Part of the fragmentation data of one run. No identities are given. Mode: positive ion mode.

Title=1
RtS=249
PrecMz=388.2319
# m/z	intensity
91.0530	0.052
97.0099	0.044
105.0702	0.040
112.0245	0.031
115.0560	0.033
117.0702	0.050
119.0883	0.035
123.0257	0.045
129.0705	0.069
131.0849	0.036
137.0374	0.036
140.0516	0.057
141.0684	0.092
143.0858	0.044
148.1098	0.037
152.0543	0.044
153.0620	0.032
155.0859	0.071
156.0943	0.036
169.1003	0.055
178.0710	0.049
181.0995	0.038
204.0806	0.035
338.1914	0.067
356.2066	0.057
370.2176	0.078
372.2358	0.042
388.2319	1.000
//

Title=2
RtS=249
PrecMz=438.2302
# m/z	intensity
105.0700	0.173
152.0525	0.376
153.0598	0.319
166.0691	0.125
168.0472	0.293
169.0570	0.131
170.0631	0.116
178.0685	0.161
179.0760	0.128
180.0822	0.121
182.0648	0.180
190.0695	0.127
192.0865	0.177
204.0827	0.118
208.0778	0.318
220.0793	0.192
222.0960	0.123
232.0792	0.178
234.0980	0.120
238.0885	0.147
308.1320	0.174
316.1374	0.120
404.2253	1.000
405.2247	0.189
406.2257	0.130
418.2046	0.180
436.2157	0.190
438.2288	0.442
//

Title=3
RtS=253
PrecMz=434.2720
# m/z	intensity
106.0670	0.108
138.0323	0.127
140.0535	0.104
152.0511	0.199
153.0585	0.182
166.0685	0.464
178.0665	0.305
180.0816	0.124
181.0929	0.115
192.0852	0.205
194.0632	0.113
208.0786	0.234
216.0809	0.154
220.0799	0.137
222.0555	0.102
232.0759	0.172
232.1160	0.106
250.0918	0.115
250.1241	0.226
270.1233	0.126
334.1431	0.171
384.1590	0.175
400.1905	0.134
400.2666	1.000
401.2678	0.281
404.2260	0.280
416.2614	0.135
434.2703	0.458
//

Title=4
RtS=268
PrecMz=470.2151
# m/z	intensity
99.0284	0.043
107.0858	0.051
133.1020	0.046
140.0553	0.048
150.0396	0.091
152.0529	0.117
153.0601	0.074
154.0683	0.050
156.0484	0.103
159.1139	0.046
168.0477	1.000
169.0506	0.064
178.0681	0.052
179.0751	0.101
182.0619	0.054
184.0425	0.088
190.0675	0.062
192.0831	0.083
218.0748	0.043
230.0938	0.042
242.0985	0.042
254.0820	0.074
256.1129	0.077
370.2264	0.039
374.2144	0.081
375.2215	0.054
452.1994	0.039
470.2085	0.281
//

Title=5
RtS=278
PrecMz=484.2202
# m/z	intensity
151.0449	0.052
152.0531	0.171
153.0600	0.088
164.0538	0.094
178.0690	0.508
179.0761	0.769
180.0795	0.087
192.0843	0.050
204.0847	0.085
216.0851	0.086
217.0913	0.094
218.0988	0.109
230.0997	0.076
232.1156	0.107
270.1315	0.056
274.1269	0.121
275.1335	0.048
338.1934	0.112
354.1194	0.277
355.1230	0.050
370.2208	0.188
371.2216	0.058
388.2302	0.073
418.1873	0.124
450.2136	0.473
451.2163	0.146
452.2084	0.064
484.2196	1.000
//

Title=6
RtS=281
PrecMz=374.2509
# m/z	intensity
134.0972	0.057
139.0466	0.047
140.0529	0.064
145.1033	0.128
149.0371	0.040
152.0509	0.065
156.0907	0.040
166.0693	0.062
168.0579	0.042
171.1158	0.042
180.0869	0.048
219.0947	0.060
242.1904	0.052
258.1892	0.045
342.2273	0.057
372.2313	0.053
374.2509	1.000
//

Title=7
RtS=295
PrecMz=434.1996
# m/z	intensity
97.0103	0.155
118.0661	0.166
128.0623	0.141
151.0457	0.157
152.0523	0.221
153.0596	0.329
160.1138	0.151
162.0359	0.308
163.0449	0.223
166.0681	0.167
168.0478	0.189
178.0688	1.000
179.0757	0.150
189.0627	0.148
190.0671	0.208
192.0845	0.160
204.0848	0.204
208.0796	0.143
216.0862	0.143
220.0774	0.130
222.0950	0.220
230.1004	0.261
232.1136	0.128
274.1245	0.256
290.1190	0.193
370.2199	0.402
386.2139	0.160
404.2248	0.751
//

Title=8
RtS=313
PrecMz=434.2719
# m/z	intensity
97.0103	0.209
136.0208	0.117
138.0361	0.142
151.0436	0.227
152.0529	0.406
153.0593	0.470
164.0529	0.123
166.0687	0.459
168.0495	0.202
176.0528	0.141
178.0684	1.000
179.0749	0.145
180.0849	0.178
192.0850	0.589
193.0897	0.119
194.0996	0.133
206.0983	0.141
207.0679	0.116
220.0810	0.114
222.0948	0.548
224.1092	0.125
238.0867	0.112
260.1125	0.135
338.1920	0.181
370.2186	0.179
386.1814	0.154
404.2257	0.236
434.2711	0.435
//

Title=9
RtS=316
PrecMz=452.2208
# m/z	intensity
117.0705	0.069
138.0369	0.123
141.0538	0.057
152.0535	0.121
165.0565	0.055
166.0328	0.221
166.0674	0.068
167.0375	0.082
168.0471	0.219
180.0459	0.072
180.0843	0.129
184.0423	0.354
184.0780	0.087
185.0452	0.062
190.0646	0.091
196.0397	0.055
208.0795	0.160
218.0627	0.687
236.0741	1.000
237.0769	0.189
238.0763	0.058
248.0726	0.067
340.2112	0.225
341.2122	0.054
342.2209	0.065
372.2336	0.267
373.2343	0.083
374.2532	0.249
//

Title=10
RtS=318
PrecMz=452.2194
# m/z	intensity
103.0545	0.049
138.0362	0.081
140.0526	0.080
149.0320	0.048
152.0495	0.079
153.0582	0.069
160.0197	0.109
166.0310	0.126
166.0705	0.051
168.0469	0.146
169.0545	0.052
180.0845	0.058
184.0425	0.410
184.0750	0.074
185.0458	0.062
208.0799	0.149
218.0642	0.463
219.0640	0.058
236.0739	1.000
237.0755	0.170
238.0694	0.083
340.2096	0.174
372.2385	0.090
373.2352	0.062
374.2495	0.199
375.2527	0.060
420.1974	0.050
452.2260	0.118
//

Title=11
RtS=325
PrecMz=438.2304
# m/z	intensity
99.0281	0.074
138.0359	0.061
139.0448	0.055
141.0237	0.067
152.0549	0.073
153.0597	0.266
154.0669	0.211
166.0680	0.129
167.0439	0.055
178.0687	0.190
179.0762	0.067
180.0500	0.059
182.0630	1.000
183.0653	0.092
184.0576	0.119
190.0675	0.080
193.0932	0.067
208.0796	0.092
222.0941	0.098
223.0961	0.064
228.0847	0.074
232.0824	0.063
248.1098	0.085
290.1236	0.066
308.1331	0.151
309.1322	0.104
404.2254	0.116
438.2305	0.901
//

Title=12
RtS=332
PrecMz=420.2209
# m/z	intensity
97.0095	0.089
111.0431	0.061
138.0391	0.058
140.0524	0.067
152.0529	0.280
153.0603	0.261
164.0544	0.070
166.0692	0.115
178.0688	0.900
179.0735	0.187
192.0844	0.315
208.0794	0.057
218.0993	0.120
220.0805	0.078
222.0942	0.114
248.1090	0.075
264.1052	0.058
272.1104	0.122
288.1446	0.067
290.1214	0.608
291.1244	0.156
316.1355	0.190
336.1808	0.101
354.1897	0.129
386.2141	0.274
387.2191	0.124
402.2068	0.074
420.2206	1.000
//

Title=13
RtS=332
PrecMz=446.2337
# m/z	intensity
148.0740	0.074
153.0616	0.085
166.0665	0.069
168.0503	0.120
188.1040	0.085
189.1115	0.074
195.1112	0.067
202.1187	0.123
222.1005	0.076
224.1085	0.089
232.1136	0.053
235.1012	0.054
254.0897	0.094
269.0714	0.059
290.1164	0.081
315.1850	0.110
316.1820	0.075
367.1536	0.053
427.3016	0.110
428.3007	0.125
444.2505	0.096
446.2340	1.000
//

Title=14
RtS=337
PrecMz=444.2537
# m/z	intensity
93.0629	0.057
140.0506	0.114
152.0567	0.105
166.0657	0.051
166.1035	0.045
168.0463	0.048
174.0925	0.055
180.0892	0.044
318.1451	0.047
360.1645	0.053
374.1658	0.066
391.2708	0.043
408.2109	0.057
415.2446	0.083
442.2018	0.068
444.2536	1.000
//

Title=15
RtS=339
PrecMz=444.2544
# m/z	intensity
152.0527	0.050
153.0536	0.051
166.0700	0.040
168.0466	0.162
169.0587	0.040
174.0878	0.039
175.0925	0.047
178.0677	0.048
178.1346	0.028
182.0616	0.045
342.1538	0.052
360.1600	0.053
382.1585	0.040
396.2011	0.033
414.2454	0.035
416.2321	0.029
442.2000	0.034
444.2552	1.000
//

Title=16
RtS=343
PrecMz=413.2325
# m/z	intensity
97.0120	0.057
120.0792	0.120
125.0289	0.078
133.1056	0.064
138.0370	0.148
140.0521	0.074
141.0386	0.075
141.0585	0.093
142.0387	0.057
152.0542	0.071
153.0608	0.167
166.0689	1.000
167.0733	0.191
168.0615	0.059
180.0863	0.079
181.0933	0.122
195.1054	0.155
204.0841	0.063
224.1100	0.224
225.1167	0.058
292.1379	0.138
293.1491	0.065
294.1526	0.117
303.1632	0.072
318.1535	0.963
319.1547	0.219
404.2253	0.084
406.2415	0.057
//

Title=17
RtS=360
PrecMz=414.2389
# m/z	intensity
131.0845	0.082
134.0944	0.072
138.0374	0.071
140.0553	0.086
141.0592	0.084
153.0616	0.109
166.0675	1.000
167.0728	0.139
180.0832	0.328
181.0909	0.158
182.0958	0.093
192.0811	0.072
195.1087	0.149
224.1088	0.498
225.1094	0.075
250.1250	0.141
266.1161	0.077
292.1339	0.254
293.1419	0.068
294.1512	0.072
310.1487	0.067
318.1538	0.423
320.1628	0.125
374.2201	0.099
390.2141	0.073
406.2388	0.082
412.2256	0.087
414.2443	0.081
//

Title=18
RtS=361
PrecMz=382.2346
# m/z	intensity
189.0747	0.104
380.2189	0.249
382.2345	1.000
//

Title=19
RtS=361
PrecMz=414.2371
# m/z	intensity
114.0357	0.089
120.0823	0.119
138.0363	0.142
140.0515	0.168
141.0584	0.104
152.0520	0.100
153.0602	0.191
154.0622	0.122
165.0607	0.089
166.0689	1.000
167.0730	0.154
180.0854	0.114
181.0915	0.156
182.0961	0.087
194.0971	0.091
195.1074	0.150
224.1102	0.534
225.1169	0.106
236.1111	0.089
250.1272	0.148
292.1372	0.286
318.1519	0.605
320.1629	0.146
388.2287	0.105
390.2086	0.091
397.2393	0.095
406.2346	0.123
412.2239	0.089
//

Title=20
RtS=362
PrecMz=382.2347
# m/z	intensity
189.0748	0.135
285.1860	0.050
380.2158	0.169
382.2350	1.000
//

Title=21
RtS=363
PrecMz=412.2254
# m/z	intensity
99.0119	0.073
134.0977	0.077
138.0374	0.095
140.0533	0.095
141.0390	0.073
152.0552	0.113
153.0587	0.238
159.1155	0.073
166.0683	1.000
167.0726	0.204
168.0712	0.088
180.0831	0.158
181.0902	0.155
182.0916	0.073
194.0977	0.087
224.1115	0.443
225.1133	0.087
250.1254	0.156
254.9948	0.188
292.1367	0.105
294.1535	0.095
318.1500	0.465
319.1538	0.153
320.1712	0.102
335.1225	0.076
388.2341	0.084
406.2386	0.181
412.2314	0.132
//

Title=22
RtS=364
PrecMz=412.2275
# m/z	intensity
117.0702	0.250
124.9741	0.085
138.0387	0.141
140.0527	0.086
141.0591	0.075
152.0512	0.079
153.0591	0.197
155.0480	0.073
165.0617	0.079
166.0686	1.000
180.0839	0.148
181.0899	0.085
191.0199	0.078
224.1097	0.343
250.1268	0.098
252.9946	0.093
254.9914	0.407
255.9930	0.082
256.9879	0.113
292.1347	0.201
310.1432	0.157
318.1525	0.388
319.1562	0.088
335.1266	0.149
388.2328	0.075
406.2388	0.118
410.0669	0.073
412.2274	0.185
//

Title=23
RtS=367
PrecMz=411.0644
# m/z	intensity
99.0155	0.085
117.0663	0.076
122.9772	0.117
124.0228	0.076
129.0756	0.094
132.0839	0.077
138.0368	0.096
140.0531	0.201
153.0448	0.106
153.0625	0.266
166.0678	1.000
167.0761	0.114
180.0840	0.210
181.0434	0.110
181.0895	0.139
191.0213	0.071
194.0933	0.073
195.1101	0.100
224.1113	0.101
252.9948	0.345
254.9919	0.325
256.9907	0.087
292.1357	0.213
318.1508	0.537
319.1567	0.072
389.2337	0.076
409.0667	0.165
411.0643	0.193
//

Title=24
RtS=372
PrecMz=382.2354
# m/z	intensity
168.0508	0.028
178.0826	0.023
189.0765	0.050
301.1398	0.066
302.1436	0.108
380.2192	0.026
382.2352	1.000
//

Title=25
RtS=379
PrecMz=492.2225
# m/z	intensity
100.0774	0.040
107.0881	0.022
118.0743	0.022
119.0846	0.029
133.0978	0.060
138.0364	0.026
162.1297	0.022
168.0502	0.078
171.1200	0.042
185.1323	0.031
220.0767	0.038
244.2069	0.025
318.1520	0.024
326.2502	0.102
358.2726	0.115
359.2773	0.048
380.2572	0.098
381.2603	0.058
412.2383	0.022
490.2036	0.023
492.2225	1.000
//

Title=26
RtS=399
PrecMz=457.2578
# m/z	intensity
152.0470	0.162
153.0604	0.155
154.0672	0.146
168.0463	0.313
183.0610	0.146
418.1783	0.221
455.2411	0.221
457.2563	1.000
//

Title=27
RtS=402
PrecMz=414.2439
# m/z	intensity
120.0791	0.042
121.1007	0.030
132.0820	0.030
133.0908	0.048
134.0956	0.034
139.0437	0.043
140.0517	0.086
141.0606	0.032
145.1001	0.030
147.0803	0.029
150.0496	0.029
152.0516	0.096
153.0625	0.028
154.0647	0.032
166.0676	0.282
167.0732	0.034
168.0433	0.036
180.0847	0.057
181.0910	0.058
182.0624	0.027
204.0789	0.030
224.1116	0.157
225.1173	0.049
232.0774	0.044
294.1205	0.037
294.1525	0.028
310.1414	0.039
414.2445	1.000
//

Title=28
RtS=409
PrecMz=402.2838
# m/z	intensity
97.0112	0.120
105.0691	0.056
107.0861	0.032
117.0718	0.041
139.0449	0.033
140.0541	0.032
152.0525	0.084
153.0596	0.033
162.0381	0.070
163.0446	0.048
164.0532	0.076
166.0696	0.046
177.0603	0.058
178.0692	0.522
179.0746	0.111
192.0839	0.036
202.0672	0.033
204.0838	0.047
216.0860	0.040
230.1008	0.107
270.1313	0.041
286.1620	0.048
338.1942	0.136
339.1942	0.045
370.2214	1.000
371.2238	0.187
386.2140	0.035
402.2830	0.563
//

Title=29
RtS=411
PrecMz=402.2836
# m/z	intensity
97.0104	0.159
105.0683	0.086
112.0222	0.063
140.0532	0.092
144.0821	0.091
152.0521	0.204
153.0604	0.102
162.0383	0.112
163.0459	0.117
164.0538	0.132
166.0700	0.079
178.0690	0.694
179.0758	0.255
180.0842	0.073
181.0876	0.068
190.0692	0.070
204.0831	0.061
216.0850	0.087
230.0999	0.116
248.1103	0.072
270.1308	0.079
286.1600	0.075
318.1501	0.083
338.1918	0.324
339.1935	0.065
370.2220	1.000
371.2212	0.326
402.2826	0.989
//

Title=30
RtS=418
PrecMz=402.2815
# m/z	intensity
97.0099	0.114
105.0704	0.068
119.0840	0.062
131.0844	0.072
135.0268	0.058
145.0902	0.070
148.1099	0.061
152.0517	0.206
153.0611	0.072
164.0522	0.115
166.0675	0.209
174.0380	0.064
177.0640	0.065
178.0682	0.419
179.0748	0.072
190.0722	0.060
216.0826	0.058
220.0793	0.061
224.1104	0.095
248.1068	0.117
267.1039	0.064
270.1310	0.088
320.1640	0.057
338.1923	0.161
354.1883	0.083
370.2200	1.000
371.2210	0.170
402.2827	0.195
//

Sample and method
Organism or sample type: Cyanobacteria
Acquired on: maXis
Study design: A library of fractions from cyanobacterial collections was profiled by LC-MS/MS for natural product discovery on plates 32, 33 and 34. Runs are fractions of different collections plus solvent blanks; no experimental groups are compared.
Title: Cyanobacteria Plate 32 33 34
Keywords: cyanobacterial extracts
Repository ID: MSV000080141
